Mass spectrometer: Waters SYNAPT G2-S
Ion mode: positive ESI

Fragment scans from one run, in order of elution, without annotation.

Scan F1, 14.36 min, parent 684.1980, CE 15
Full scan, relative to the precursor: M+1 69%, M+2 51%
147.0646 / 16
207.0315 / 38
208.0303 / 10
221.0820 / 40
222.0829 / 10
266.9970 / 29
281.0499 / 25
341.0164 / 100
342.0162 / 37
343.0168 / 19
355.0692 / 33
356.0676 / 13
400.9788 / 13
429.0855 / 33
429.0954 / 13
430.0861 / 28
431.0862 / 12
684.1981 / 17

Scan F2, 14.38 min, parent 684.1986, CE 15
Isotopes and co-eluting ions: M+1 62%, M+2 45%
53.9553 / 17
64.8956 / 15
147.0652 / 18
207.0313 / 39
221.0829 / 45
266.9981 / 37
272.1930 / 14
281.0483 / 35
324.9828 / 16
341.0159 / 100
342.0189 / 14
343.0146 / 18
355.0675 / 43
428.9222 / 16
429.0871 / 53
430.0879 / 28
646.6141 / 15
684.2016 / 31

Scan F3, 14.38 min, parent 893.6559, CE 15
252.2443 / 23
303.9513 / 21
665.7104 / 21
698.5335 / 25
699.3935 / 22
839.1269 / 19
851.3651 / 23
859.1270 / 19
864.4629 / 19
872.0784 / 20
880.0137 / 20
882.9781 / 25
885.7597 / 29
887.0651 / 35
888.4745 / 22
891.9242 / 31
892.0136 / 26
893.6536 / 100

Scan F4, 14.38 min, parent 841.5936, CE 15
84.0811 / 9
129.1030 / 7
299.7169 / 7
320.0981 / 11
569.8653 / 8
649.8571 / 7
699.3887 / 6
717.4307 / 9
758.9260 / 6
764.5701 / 17
789.0699 / 10
817.6805 / 8
823.5804 / 11
827.3286 / 12
832.4385 / 8
833.7267 / 9
841.5876 / 100
841.6037 / 60

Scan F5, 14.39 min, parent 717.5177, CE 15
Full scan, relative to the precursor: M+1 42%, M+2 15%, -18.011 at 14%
313.2693 / 2
331.1811 / 2
337.0520 / 3
349.1980 / 6
351.2126 / 5
353.2291 / 4
378.2480 / 8
395.9056 / 3
421.2937 / 3
447.3051 / 4
450.1346 / 2
548.2639 / 2
555.8157 / 4
601.5110 / 3
625.4292 / 3
635.7054 / 4
710.1305 / 2
717.5190 / 100

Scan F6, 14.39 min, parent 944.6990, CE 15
243.8149 / 9
257.2072 / 5
578.7246 / 4
633.4932 / 5
659.3160 / 4
706.4416 / 4
742.2476 / 4
745.4006 / 7
748.0590 / 4
801.3307 / 5
825.7987 / 5
890.2210 / 4
890.4888 / 5
900.4877 / 4
919.2465 / 8
921.7911 / 7
931.6332 / 4
944.7061 / 100

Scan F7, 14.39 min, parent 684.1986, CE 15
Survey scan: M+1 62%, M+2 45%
73.0463 / 21
147.0657 / 49
207.0329 / 27
221.0848 / 45
222.0818 / 12
266.9967 / 20
281.0481 / 30
324.9884 / 23
341.0162 / 100
342.0163 / 33
343.0104 / 23
355.0679 / 60
356.0678 / 33
401.9803 / 17
429.0857 / 68
430.0872 / 51
431.0828 / 12
684.1965 / 34

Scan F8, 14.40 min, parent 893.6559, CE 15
717.4246 / 31
717.9374 / 34
824.4890 / 27
824.9916 / 29
825.4899 / 29
827.7091 / 33
834.4042 / 26
850.9507 / 33
865.8548 / 34
881.3357 / 33
882.6661 / 42
883.2701 / 50
889.4698 / 28
890.5527 / 25
891.1280 / 28
891.6368 / 100
891.8448 / 29
893.6503 / 76

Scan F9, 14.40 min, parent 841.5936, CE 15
129.1014 / 18
690.3796 / 12
716.8141 / 16
753.8604 / 9
758.5651 / 10
788.6094 / 13
802.2042 / 12
805.8207 / 17
816.6667 / 12
825.0070 / 14
830.9931 / 16
837.2606 / 19
837.7830 / 15
838.1679 / 12
839.1992 / 11
839.3180 / 17
839.6716 / 11
841.5898 / 100

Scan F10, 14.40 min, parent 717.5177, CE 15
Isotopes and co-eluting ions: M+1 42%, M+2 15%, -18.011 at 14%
349.1946 / 4
351.2112 / 2
364.0113 / 2
384.8857 / 2
437.3074 / 2
447.3125 / 2
461.2892 / 2
571.5320 / 2
579.2316 / 2
663.6828 / 2
669.9144 / 2
673.5444 / 2
675.5363 / 2
679.8828 / 2
681.9552 / 3
687.4125 / 2
700.0825 / 3
717.5192 / 100

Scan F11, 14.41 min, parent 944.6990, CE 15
121.1040 / 10
654.0837 / 17
768.5027 / 21
781.0477 / 9
798.8683 / 8
822.6962 / 10
828.0936 / 8
873.1116 / 13
898.2554 / 13
901.7338 / 9
902.1444 / 10
904.6091 / 10
918.2217 / 21
923.8531 / 17
926.2667 / 8
929.6970 / 8
942.5274 / 16
944.6899 / 100

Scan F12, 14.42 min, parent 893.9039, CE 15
84.0455 / 17
84.0807 / 22
120.0812 / 18
129.1032 / 38
869.8499 / 22
880.8075 / 16
885.4803 / 21
888.3983 / 17
890.8514 / 23
891.0143 / 22
891.1337 / 21
891.2861 / 19
891.6573 / 20
891.7310 / 17
891.7723 / 16
892.2571 / 20
892.3322 / 32
893.9025 / 100

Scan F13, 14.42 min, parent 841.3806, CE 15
84.0804 / 76
86.0969 / 61
711.9000 / 67
717.4263 / 90
717.9292 / 89
781.7990 / 59
806.6767 / 71
810.5926 / 69
817.9962 / 88
823.2039 / 76
824.2769 / 63
824.4946 / 82
825.3646 / 85
825.9910 / 61
828.5781 / 100
830.2310 / 66
839.2471 / 66
839.6553 / 61

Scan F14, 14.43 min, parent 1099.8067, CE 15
824.9872 / 12
1049.5817 / 11
1059.7133 / 14
1079.2815 / 21
1081.0239 / 12
1083.7430 / 11
1086.4177 / 14
1091.8235 / 31
1093.4889 / 15
1093.9115 / 12
1096.2659 / 13
1096.9899 / 12
1097.7689 / 10
1098.1686 / 10
1098.1873 / 29
1098.2089 / 16
1098.2526 / 10
1099.8011 / 100

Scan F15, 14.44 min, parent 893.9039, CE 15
84.0806 / 36
120.0810 / 44
129.1018 / 50
717.4313 / 56
717.9265 / 43
824.4927 / 83
824.9893 / 45
825.0026 / 36
825.5081 / 34
836.2076 / 42
870.7819 / 36
883.0948 / 41
887.2563 / 40
890.6470 / 42
891.6766 / 44
891.7217 / 35
891.8354 / 42
893.9089 / 100

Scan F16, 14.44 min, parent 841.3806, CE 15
104.0524 / 69
120.0813 / 50
129.1022 / 100
631.4071 / 55
631.9016 / 69
699.3927 / 69
773.9662 / 59
793.1957 / 56
797.4288 / 70
803.6006 / 50
813.5630 / 77
816.1797 / 86
817.6826 / 55
824.4885 / 72
825.4874 / 75
825.8560 / 64
836.6153 / 100
839.5558 / 62

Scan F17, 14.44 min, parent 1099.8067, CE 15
824.4968 / 10
1032.4457 / 9
1045.9515 / 12
1049.4017 / 12
1081.8358 / 7
1086.8793 / 8
1088.4110 / 8
1088.8492 / 7
1092.4091 / 7
1095.0109 / 7
1095.6302 / 7
1096.3383 / 7
1096.5503 / 8
1096.6671 / 8
1096.9135 / 7
1097.3339 / 10
1098.0046 / 8
1099.8010 / 100

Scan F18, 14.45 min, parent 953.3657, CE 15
120.0788 / 32
129.1027 / 36
717.4269 / 67
824.4935 / 27
824.9916 / 37
841.3821 / 25
893.1619 / 26
893.8450 / 45
893.9636 / 25
894.0297 / 45
923.3010 / 25
926.3353 / 25
942.0916 / 27
946.3484 / 40
949.4893 / 25
950.7745 / 34
951.0895 / 28
953.3583 / 100

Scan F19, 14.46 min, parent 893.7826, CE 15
84.0807 / 28
120.0822 / 27
129.1016 / 45
575.3620 / 18
717.9291 / 33
773.9779 / 21
774.4705 / 20
824.4949 / 33
824.9920 / 25
883.3330 / 19
888.0193 / 31
888.9227 / 19
890.3920 / 22
891.2064 / 23
891.6589 / 18
891.8305 / 19
893.7750 / 100
893.7926 / 35

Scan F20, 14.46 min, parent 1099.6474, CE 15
631.4056 / 24
717.4238 / 24
824.9927 / 27
890.5126 / 16
1048.0712 / 14
1048.5762 / 18
1053.4550 / 16
1080.7495 / 15
1086.6521 / 18
1088.3989 / 15
1089.2805 / 15
1092.2299 / 19
1096.0002 / 15
1097.4053 / 16
1097.8887 / 16
1098.0129 / 16
1098.0892 / 16
1099.6465 / 100

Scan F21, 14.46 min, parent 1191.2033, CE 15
998.0605 / 15
1048.0815 / 15
1048.5825 / 18
1100.1930 / 21
1101.7256 / 15
1162.5964 / 16
1187.5729 / 18
1187.7073 / 15
1187.7426 / 14
1188.6136 / 22
1188.8179 / 32
1188.9026 / 24
1189.0802 / 22
1189.4591 / 21
1189.6442 / 22
1189.6957 / 23
1191.2019 / 100

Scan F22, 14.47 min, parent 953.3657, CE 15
86.0960 / 23
104.0527 / 20
129.1024 / 32
717.4276 / 42
717.9296 / 28
824.4839 / 30
824.9894 / 18
825.4969 / 20
890.0129 / 23
927.4267 / 19
936.3674 / 19
942.3445 / 18
947.4186 / 26
949.7405 / 23
951.2186 / 21
953.3565 / 100
953.3771 / 57

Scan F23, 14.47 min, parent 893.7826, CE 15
84.0804 / 36
86.0969 / 36
120.0808 / 47
129.1018 / 56
699.7231 / 38
717.4251 / 60
717.9318 / 60
774.4742 / 32
824.4922 / 83
824.9907 / 55
873.2401 / 33
884.1970 / 42
885.8638 / 41
887.5933 / 29
891.7741 / 29
891.9015 / 45
891.9642 / 37
893.7727 / 100

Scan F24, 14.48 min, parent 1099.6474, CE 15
717.9274 / 15
824.4957 / 15
824.9916 / 15
890.0093 / 14
982.7878 / 12
1074.3740 / 12
1089.8459 / 14
1093.5021 / 14
1094.1332 / 22
1096.2885 / 17
1096.4637 / 13
1096.7465 / 19
1097.5660 / 14
1097.8276 / 14
1097.8754 / 13
1098.0083 / 14
1099.6450 / 100

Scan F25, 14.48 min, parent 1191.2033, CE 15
824.4922 / 20
1100.6031 / 25
1163.0243 / 18
1177.9391 / 26
1184.8473 / 16
1185.6344 / 21
1187.7329 / 34
1188.4186 / 17
1188.6161 / 18
1188.6489 / 17
1188.8379 / 30
1188.8580 / 16
1189.1094 / 35
1189.3734 / 15
1189.5312 / 25
1189.5735 / 17
1191.1925 / 42
1191.2118 / 100

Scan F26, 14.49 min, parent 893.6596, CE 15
84.0442 / 37
84.0801 / 51
86.0967 / 34
120.0809 / 58
129.1015 / 72
217.1323 / 35
631.4059 / 42
717.4282 / 54
717.9304 / 100
773.9684 / 41
774.4719 / 42
824.4929 / 80
824.9962 / 93
826.0071 / 33
861.8915 / 90
881.0771 / 49
882.6024 / 50
890.0181 / 34

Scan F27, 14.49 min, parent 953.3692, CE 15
86.0960 / 17
129.1025 / 18
631.4048 / 14
631.9030 / 17
717.4294 / 24
717.9290 / 17
824.4949 / 25
824.9957 / 26
825.4949 / 19
949.2750 / 16
950.4309 / 14
950.9679 / 17
951.6304 / 13
951.7199 / 16
953.3658 / 100

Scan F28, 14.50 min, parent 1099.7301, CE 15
717.4286 / 26
824.4936 / 19
824.9964 / 15
825.4977 / 14
890.0123 / 13
997.5590 / 15
998.0580 / 16
1021.6118 / 14
1048.5829 / 19
1082.7324 / 13
1084.0238 / 13
1085.6503 / 18
1095.2102 / 15
1096.1565 / 15
1097.1792 / 21
1097.8868 / 17
1099.7253 / 100

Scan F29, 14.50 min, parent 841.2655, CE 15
84.0803 / 60
86.0962 / 48
120.0812 / 45
129.1022 / 83
136.0760 / 40
342.1264 / 39
631.4044 / 38
717.4261 / 100
717.9274 / 53
813.9995 / 41
816.4366 / 42
817.9355 / 40
825.4979 / 49
834.7143 / 38
837.2365 / 46
839.2568 / 58
839.6323 / 43
839.6993 / 46

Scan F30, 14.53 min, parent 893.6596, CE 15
84.0808 / 40
86.0965 / 44
120.0803 / 39
129.1021 / 100
574.8589 / 41
631.4033 / 53
631.9092 / 49
685.2001 / 50
717.4243 / 70
717.9279 / 63
824.4898 / 60
824.9916 / 77
845.8754 / 59
848.5795 / 48
866.6314 / 49
883.0203 / 44
883.1505 / 52
891.7657 / 58

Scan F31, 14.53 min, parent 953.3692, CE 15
84.0808 / 44
120.0807 / 30
129.1014 / 56
631.4034 / 32
717.4238 / 51
717.9268 / 31
824.4938 / 51
824.9960 / 66
939.2867 / 36
942.0928 / 31
942.1476 / 32
946.6208 / 43
949.7723 / 49
950.7614 / 38
951.1163 / 41
951.3588 / 57
951.5652 / 32
953.3638 / 100

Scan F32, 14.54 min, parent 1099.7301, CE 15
905.9874 / 46
907.3800 / 35
948.1832 / 43
1021.5331 / 46
1021.5980 / 40
1045.1387 / 37
1073.3113 / 68
1075.0199 / 42
1079.5206 / 39
1080.3287 / 46
1085.2545 / 40
1093.1532 / 40
1094.6946 / 42
1096.1752 / 45
1096.8550 / 81
1098.1112 / 43
1099.7220 / 100
1099.7454 / 88

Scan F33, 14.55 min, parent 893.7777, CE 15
60.0297 / 81
63.0166 / 70
84.0802 / 64
86.0960 / 50
112.0945 / 96
120.0811 / 65
129.1018 / 93
717.4291 / 71
717.9257 / 66
794.1799 / 80
824.4891 / 68
825.0002 / 59
834.6432 / 100
867.2731 / 58
870.6281 / 51
886.4828 / 84
890.5099 / 50
893.7776 / 69

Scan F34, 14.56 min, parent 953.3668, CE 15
129.1014 / 30
574.8648 / 33
717.4311 / 52
717.9322 / 41
824.4833 / 31
824.9947 / 61
825.4973 / 30
891.0153 / 33
934.7825 / 31
940.5544 / 42
940.9058 / 41
941.2955 / 33
948.4849 / 51
949.4162 / 31
950.8806 / 56
951.2269 / 41
951.5791 / 32
953.3558 / 100

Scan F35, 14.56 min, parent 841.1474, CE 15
84.0811 / 77
86.0964 / 48
129.1022 / 99
163.0724 / 52
574.8649 / 49
699.3920 / 52
717.4299 / 92
773.9689 / 47
822.4689 / 68
824.4914 / 100
824.9963 / 65
831.3691 / 62
835.6948 / 76
837.4374 / 53
838.8835 / 72
839.3777 / 53
839.4961 / 46
839.5216 / 81

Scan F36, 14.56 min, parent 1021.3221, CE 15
120.0806 / 30
717.4271 / 42
824.4917 / 58
824.9979 / 26
873.7172 / 45
909.9180 / 30
941.4800 / 32
950.9106 / 31
990.7454 / 47
998.5496 / 31
1004.4068 / 25
1008.2446 / 46
1009.1713 / 35
1014.0952 / 32
1015.2073 / 25
1017.1235 / 34
1021.3166 / 100

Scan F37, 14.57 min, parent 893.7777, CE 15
84.0803 / 58
86.0960 / 67
120.0812 / 54
129.1026 / 90
717.4286 / 52
717.9315 / 52
824.4909 / 100
824.9896 / 66
860.7318 / 47
882.1001 / 52
886.9940 / 51
888.6050 / 71
890.9553 / 73
891.2534 / 39
891.2910 / 48
891.6299 / 37
891.7311 / 53
893.7858 / 99

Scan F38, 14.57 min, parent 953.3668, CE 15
84.0800 / 36
86.0968 / 26
129.1015 / 60
717.4240 / 47
819.8043 / 28
824.4921 / 47
824.9960 / 63
890.9308 / 39
898.4295 / 28
944.1607 / 26
946.9641 / 30
950.0156 / 29
950.0747 / 38
950.4855 / 34
950.5416 / 37
950.7708 / 37
950.9001 / 30
953.3610 / 100

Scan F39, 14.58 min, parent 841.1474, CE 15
84.0807 / 55
86.0961 / 67
120.0798 / 55
129.1022 / 100
631.4021 / 40
717.4298 / 61
717.9397 / 40
758.8081 / 37
817.8453 / 70
818.5453 / 44
820.6666 / 43
824.4945 / 82
824.9976 / 66
834.0641 / 36
837.9984 / 36
839.1425 / 36
839.4407 / 43
839.6137 / 38

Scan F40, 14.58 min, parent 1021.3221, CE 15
120.0798 / 11
129.1023 / 17
717.4255 / 16
824.4891 / 19
890.5160 / 15
965.7336 / 11
979.7734 / 12
996.0437 / 29
998.7836 / 11
1003.6102 / 12
1004.7634 / 17
1013.2315 / 11
1014.8654 / 17
1015.1508 / 23
1016.1927 / 17
1018.3555 / 12
1019.7641 / 21
1021.3170 / 100

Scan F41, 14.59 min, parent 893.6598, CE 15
102.9599 / 44
114.0854 / 47
129.1016 / 100
717.4287 / 78
728.8402 / 52
739.0558 / 42
824.9931 / 96
825.4967 / 51
842.1367 / 71
848.3578 / 42
852.8963 / 44
856.0279 / 85
869.1667 / 47
876.8516 / 43
884.6486 / 57
888.5538 / 46
890.5118 / 51
893.6556 / 48

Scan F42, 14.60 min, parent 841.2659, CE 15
84.0436 / 56
86.0965 / 62
120.0807 / 88
129.0993 / 51
129.1029 / 100
717.4274 / 80
717.9306 / 80
718.4324 / 42
753.1189 / 52
773.9724 / 52
774.4281 / 52
803.5706 / 47
810.4255 / 45
824.4956 / 93
824.9920 / 85
829.2527 / 60
829.4271 / 47
838.2930 / 42

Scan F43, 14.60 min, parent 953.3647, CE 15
129.1017 / 27
824.4907 / 28
824.9941 / 24
868.4446 / 19
890.5044 / 17
901.0152 / 22
926.1629 / 28
940.8244 / 27
940.8958 / 20
941.4949 / 21
946.5071 / 19
947.8705 / 22
950.4362 / 20
950.5993 / 19
951.2947 / 17
951.7417 / 24
953.3598 / 100
953.3787 / 37

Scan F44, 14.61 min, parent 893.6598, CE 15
84.0804 / 59
86.0961 / 69
120.0808 / 61
129.1018 / 75
631.4028 / 62
717.4271 / 91
717.9288 / 62
824.4955 / 100
824.9879 / 61
870.7856 / 76
870.9921 / 85
887.6958 / 76
890.4721 / 75
890.7170 / 73
891.0223 / 73
891.4672 / 66
891.7068 / 66
893.6542 / 77

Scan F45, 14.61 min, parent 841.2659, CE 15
84.0810 / 56
120.0806 / 51
129.1019 / 100
187.1441 / 54
342.1281 / 59
574.8619 / 60
699.0557 / 47
717.4249 / 60
717.9280 / 57
718.4331 / 48
755.4272 / 80
816.8282 / 60
824.9865 / 58
825.4913 / 48
829.8928 / 51
830.2708 / 60
831.0211 / 51
839.3282 / 50

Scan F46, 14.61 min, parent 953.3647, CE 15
631.4030 / 24
824.4952 / 55
824.9952 / 44
825.4898 / 31
935.5569 / 25
939.4296 / 28
941.7743 / 46
942.0187 / 31
942.2801 / 25
944.5113 / 39
948.7783 / 29
949.9513 / 53
950.7219 / 34
951.3967 / 33
951.6171 / 31
951.6696 / 40
951.8193 / 31
953.3640 / 100

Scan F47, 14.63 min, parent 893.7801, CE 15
84.0803 / 64
86.0962 / 49
129.1028 / 89
631.4067 / 48
717.4265 / 74
784.3005 / 53
802.0191 / 47
824.9928 / 59
830.5845 / 50
832.5962 / 100
834.1495 / 71
841.8578 / 49
844.5383 / 81
848.0564 / 71
865.3005 / 73
874.5994 / 71
890.0811 / 67
893.7746 / 81

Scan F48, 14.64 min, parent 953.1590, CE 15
129.1016 / 42
631.9088 / 48
717.9291 / 66
740.5936 / 41
824.4980 / 90
824.9888 / 39
892.3807 / 40
928.4688 / 89
939.3127 / 40
940.6777 / 47
941.9667 / 58
942.2137 / 42
949.5168 / 51
950.3298 / 44
950.3560 / 41
951.1592 / 100
951.5671 / 41
951.6182 / 43

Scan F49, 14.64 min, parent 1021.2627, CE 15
700.9371 / 53
717.4218 / 47
824.4881 / 47
824.9979 / 46
941.0305 / 44
954.0811 / 38
984.5152 / 54
991.3538 / 42
999.2196 / 41
1003.4949 / 45
1007.3678 / 57
1009.1634 / 63
1012.4597 / 74
1017.7089 / 42
1017.9626 / 59
1018.8125 / 43
1019.6725 / 100
1021.2544 / 46

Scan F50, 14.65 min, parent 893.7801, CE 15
84.0803 / 39
120.0804 / 47
129.1011 / 45
631.4062 / 45
699.3901 / 62
717.4248 / 100
717.9277 / 44
824.4965 / 51
825.4907 / 60
870.5169 / 83
877.9747 / 41
879.5255 / 51
887.8870 / 38
888.3295 / 57
890.5146 / 51
891.5714 / 52
892.2133 / 40
893.7774 / 79

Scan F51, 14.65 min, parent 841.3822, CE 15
84.0804 / 75
86.0961 / 48
120.0805 / 53
129.1019 / 100
631.4018 / 47
631.9028 / 47
665.7094 / 52
699.0533 / 72
717.4316 / 72
806.3663 / 58
820.8356 / 48
821.6484 / 46
824.9966 / 60
825.8072 / 50
828.4362 / 48
838.1966 / 63
839.3044 / 46
839.4333 / 57

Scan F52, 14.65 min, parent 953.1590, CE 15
129.1026 / 67
575.3664 / 60
717.4336 / 94
824.9945 / 96
914.6172 / 57
925.5679 / 100
927.1683 / 60
927.4463 / 58
930.3382 / 58
940.6312 / 59
940.7678 / 73
941.1041 / 78
950.7546 / 58
950.8411 / 65
951.3520 / 59
951.4378 / 67
951.4979 / 60
951.5646 / 78

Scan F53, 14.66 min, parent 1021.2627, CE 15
824.4946 / 46
829.8776 / 40
890.0187 / 40
918.4960 / 39
987.9405 / 100
998.0661 / 59
1004.6102 / 41
1009.0282 / 43
1009.1766 / 59
1011.2271 / 39
1015.4314 / 44
1018.4982 / 51
1018.5559 / 59
1018.6306 / 40
1018.7330 / 69
1019.2455 / 49
1019.4849 / 56
1019.5889 / 58

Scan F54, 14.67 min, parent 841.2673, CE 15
84.0802 / 55
129.1025 / 87
164.8784 / 48
661.3853 / 47
699.7251 / 49
717.4297 / 100
717.9326 / 61
735.7660 / 97
739.4759 / 46
765.9034 / 52
767.5719 / 46
792.8502 / 46
796.6869 / 66
814.2427 / 65
824.5019 / 45
825.4933 / 53
838.8972 / 76
839.6823 / 57

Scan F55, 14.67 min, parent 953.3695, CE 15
129.1030 / 16
631.4048 / 17
631.9101 / 14
824.9904 / 17
926.7650 / 20
940.7639 / 15
941.8915 / 15
941.9734 / 20
942.3114 / 16
943.9352 / 12
946.5608 / 13
947.9368 / 19
949.1409 / 15
949.6554 / 19
950.6398 / 14
951.0103 / 13
951.8464 / 13
953.3612 / 100

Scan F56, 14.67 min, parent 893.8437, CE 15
129.1017 / 100
631.4086 / 57
824.9934 / 44
825.4998 / 50
867.3776 / 57
867.4214 / 45
877.3227 / 45
879.2025 / 45
879.4702 / 48
879.5229 / 89
883.1554 / 53
883.3212 / 45
883.3972 / 73
888.5851 / 55
889.0140 / 57
890.4711 / 55
890.5114 / 53
893.8337 / 56

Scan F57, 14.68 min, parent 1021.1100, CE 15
129.1019 / 77
873.0179 / 73
924.3544 / 61
944.7260 / 56
948.2650 / 58
971.2569 / 57
975.7458 / 59
980.3163 / 64
988.3464 / 89
990.5101 / 63
1006.1049 / 61
1008.5065 / 96
1010.2368 / 63
1012.2630 / 66
1014.1832 / 58
1017.4944 / 73
1019.2702 / 67
1021.0969 / 100

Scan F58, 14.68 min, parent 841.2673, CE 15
129.1015 / 100
631.4076 / 33
699.0625 / 43
699.7225 / 34
717.9276 / 44
752.0815 / 40
783.9344 / 34
820.1951 / 38
824.4905 / 59
828.0775 / 45
828.2039 / 41
833.4237 / 49
833.4449 / 41
834.9370 / 34
837.2762 / 64
838.0714 / 46
838.5070 / 33
839.4752 / 50

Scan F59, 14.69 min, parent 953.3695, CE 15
129.1010 / 25
818.6351 / 32
824.4890 / 24
824.9962 / 24
917.8337 / 44
918.4960 / 21
932.4948 / 25
932.8395 / 30
932.9103 / 27
933.3401 / 21
936.1802 / 28
938.6387 / 21
948.1180 / 31
948.6862 / 22
948.9430 / 31
951.0038 / 33
951.0307 / 22
953.3607 / 100

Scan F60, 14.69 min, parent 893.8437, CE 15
129.1017 / 61
574.8611 / 52
651.3155 / 53
717.4266 / 82
717.9263 / 63
824.9958 / 72
861.8729 / 55
869.6033 / 81
873.2676 / 45
883.2029 / 53
884.7333 / 46
887.0074 / 49
887.0821 / 68
890.9139 / 52
891.7781 / 100
892.1318 / 52
892.2830 / 55
893.8343 / 60

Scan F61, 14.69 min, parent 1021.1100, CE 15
717.4329 / 60
824.4909 / 68
824.9995 / 44
840.4764 / 45
929.3292 / 45
969.4179 / 100
986.9200 / 47
994.0084 / 43
1002.5804 / 63
1005.0766 / 40
1010.6097 / 71
1011.2827 / 61
1015.0534 / 44
1016.6837 / 44
1016.7753 / 46
1018.1545 / 42
1018.5048 / 54
1019.3231 / 47

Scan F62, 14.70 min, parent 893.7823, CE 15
717.4264 / 56
779.2346 / 37
798.2379 / 53
805.8705 / 46
824.4890 / 40
841.6715 / 41
849.1054 / 65
863.8659 / 62
868.1356 / 93
868.6834 / 41
869.4586 / 100
880.5487 / 37
883.9590 / 46
884.7390 / 38
888.3204 / 37
891.5915 / 59
892.0286 / 56
893.7787 / 73

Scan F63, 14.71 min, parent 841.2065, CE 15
86.0965 / 52
129.1019 / 52
699.3994 / 55
718.4321 / 41
773.9641 / 51
774.4740 / 47
779.8389 / 67
780.2964 / 42
795.1946 / 63
797.4594 / 43
824.4890 / 69
828.9584 / 42
829.6783 / 50
830.3811 / 46
835.9031 / 100
838.6144 / 50
839.2870 / 68
839.5526 / 44

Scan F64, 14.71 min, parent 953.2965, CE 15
717.9235 / 37
891.0264 / 26
925.5447 / 24
932.5862 / 36
933.4963 / 24
934.6264 / 23
940.1376 / 25
940.3636 / 31
941.9667 / 21
942.2169 / 31
943.0403 / 26
945.3516 / 40
946.3428 / 51
946.3687 / 41
947.7712 / 30
948.7308 / 23
951.2935 / 28
953.2952 / 100

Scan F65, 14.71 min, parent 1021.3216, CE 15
574.8586 / 43
717.9260 / 39
824.9879 / 52
850.1887 / 59
896.6038 / 78
952.3657 / 100
957.4919 / 49
995.1877 / 36
997.3126 / 75
999.2402 / 44
1004.6830 / 48
1004.8374 / 41
1008.9349 / 50
1013.8977 / 40
1014.6151 / 46
1017.4600 / 46
1018.4424 / 57
1021.3309 / 70

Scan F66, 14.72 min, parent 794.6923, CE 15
84.0430 / 48
84.0805 / 48
120.0809 / 43
129.1027 / 44
550.3327 / 53
631.4127 / 42
631.9061 / 55
645.0306 / 45
721.0650 / 66
728.1996 / 43
746.8973 / 61
752.1774 / 37
753.5371 / 48
772.5428 / 60
786.0843 / 41
789.5712 / 54
791.3739 / 65
792.8071 / 100

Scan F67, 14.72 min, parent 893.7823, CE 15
321.6927 / 65
699.0668 / 39
717.4307 / 52
791.8548 / 50
824.4854 / 48
860.4128 / 39
861.6213 / 43
878.0779 / 74
879.8567 / 64
880.7974 / 66
882.7540 / 40
884.5909 / 39
887.2728 / 100
887.4976 / 45
891.5193 / 95
891.6174 / 38
891.7150 / 50
893.7789 / 57

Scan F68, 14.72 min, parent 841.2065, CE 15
658.2672 / 45
691.2559 / 43
717.0576 / 59
717.4286 / 43
740.3262 / 100
746.9905 / 48
773.9671 / 41
789.7208 / 69
821.2231 / 49
823.3612 / 59
823.4564 / 47
824.2646 / 46
824.4815 / 85
824.5085 / 89
826.7903 / 53
831.7510 / 94
832.2963 / 53
833.6277 / 71

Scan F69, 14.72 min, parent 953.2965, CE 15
717.4346 / 52
717.9272 / 46
824.4866 / 73
824.5093 / 48
824.9966 / 47
919.6802 / 50
922.3488 / 46
931.3162 / 53
931.7571 / 52
933.3151 / 68
939.6177 / 49
939.9471 / 51
940.8325 / 55
941.6918 / 83
941.8878 / 56
950.8280 / 57
950.9568 / 50
953.2993 / 100

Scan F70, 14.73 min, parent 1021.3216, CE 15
824.4969 / 23
902.3025 / 26
908.7584 / 21
938.1973 / 28
941.7349 / 34
958.1215 / 24
967.8925 / 29
973.1318 / 20
989.9134 / 42
1005.0065 / 27
1013.7524 / 21
1015.3110 / 28
1016.3763 / 33
1017.8595 / 32
1018.9069 / 29
1019.2636 / 29
1019.7264 / 20
1021.3220 / 100

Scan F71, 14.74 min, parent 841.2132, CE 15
717.4180 / 40
756.5154 / 56
761.7599 / 59
775.3395 / 36
794.4634 / 38
794.8145 / 49
794.8557 / 61
798.3817 / 43
798.5775 / 55
808.1650 / 34
808.5153 / 69
810.6763 / 54
816.8840 / 42
835.3580 / 40
835.5544 / 100
835.6738 / 66
838.8992 / 68
839.5875 / 48

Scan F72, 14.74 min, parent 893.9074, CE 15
84.0806 / 35
459.2598 / 58
552.7817 / 46
656.8661 / 36
717.4294 / 37
717.9277 / 37
806.4537 / 36
824.4967 / 41
824.8042 / 35
871.0735 / 40
875.5712 / 39
879.0657 / 69
879.2023 / 36
885.2265 / 40
890.4236 / 38
891.0706 / 34
891.5131 / 36
893.9044 / 100

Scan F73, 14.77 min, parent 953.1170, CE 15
308.1270 / 31
345.1753 / 34
419.2097 / 33
518.3214 / 31
621.5233 / 50
676.8705 / 45
717.9246 / 72
724.2942 / 100
726.1638 / 35
737.9564 / 33
774.9734 / 33
824.5043 / 46
825.5073 / 52
826.0098 / 34
830.9322 / 78
836.3941 / 33
838.4518 / 34
871.1848 / 42

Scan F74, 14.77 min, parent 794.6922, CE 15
86.0962 / 63
157.1000 / 64
342.1296 / 61
421.2715 / 62
486.2895 / 85
524.7955 / 99
553.3091 / 68
631.9103 / 82
662.3633 / 65
666.0453 / 92
688.5959 / 76
691.3385 / 69
693.3943 / 65
717.9459 / 88
725.0572 / 100
729.6152 / 99
773.9618 / 64
774.9885 / 80
